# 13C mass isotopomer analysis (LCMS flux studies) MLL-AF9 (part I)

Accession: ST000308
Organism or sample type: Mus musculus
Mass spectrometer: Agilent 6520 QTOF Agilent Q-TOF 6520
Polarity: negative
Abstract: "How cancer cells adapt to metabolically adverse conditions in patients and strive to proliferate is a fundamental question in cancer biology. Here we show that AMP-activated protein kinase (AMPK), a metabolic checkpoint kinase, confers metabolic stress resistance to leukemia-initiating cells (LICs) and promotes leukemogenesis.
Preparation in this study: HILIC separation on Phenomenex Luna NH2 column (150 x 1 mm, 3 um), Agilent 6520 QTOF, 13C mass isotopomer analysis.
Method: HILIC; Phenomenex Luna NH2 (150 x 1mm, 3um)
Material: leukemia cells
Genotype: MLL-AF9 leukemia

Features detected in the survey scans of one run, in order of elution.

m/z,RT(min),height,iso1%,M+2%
345.079,27.35,3.0e3,-,-
526.142,27.35,1.7e3,-,-
844.492,27.35,1.3e3,-,-
978.515,27.37,1.9e3,-,-
897.283,27.38,3.5e3,74,45
471.761,27.38,1.9e3,-,-
312.113,27.38,1.6e3,-,-
965.514,27.40,5.1e3,61,46
957.510,27.40,3.7e3,57,-
941.514,27.40,3.7e3,-,-
957.249,27.40,2.7e3,81,45
1140.075,27.40,2.4e3,109,-
600.102,27.40,1.7e3,51,-
483.255,27.42,2.3e3,48,-
425.056,27.42,1.8e3,-,-
249.157,27.42,1.2e3,-,-
311.113,27.43,5.3e3,-,-
819.306,27.43,4.7e3,70,39
451.161,27.43,4.3e3,48,22
793.308,27.43,1.8e3,60,81
917.509,27.43,1.2e3,-,-
471.259,27.45,3.6e3,-,-
482.251,27.45,3.3e3,60,-
915.502,27.52,3.5e3,52,-
608.056,27.52,2.0e3,-,-
624.091,27.53,1.5e3,-,-
458.229,27.53,1.5e3,-,-
470.754,27.55,1.5e3,-,-
421.101,27.55,1.3e3,-,-
504.100,27.55,1.3e3,-,-
599.107,27.56,4.7e3,-,-
345.085,27.56,3.8e3,-,-
457.244,27.56,3.1e3,41,-
623.099,27.56,2.5e3,42,-
423.092,27.56,2.3e3,-,-
533.042,27.56,1.4e3,-,-
419.083,27.58,4.1e3,39,-
607.055,27.58,4.1e3,-,-
617.120,27.58,3.9e3,60,-
330.918,27.58,3.8e3,-,-
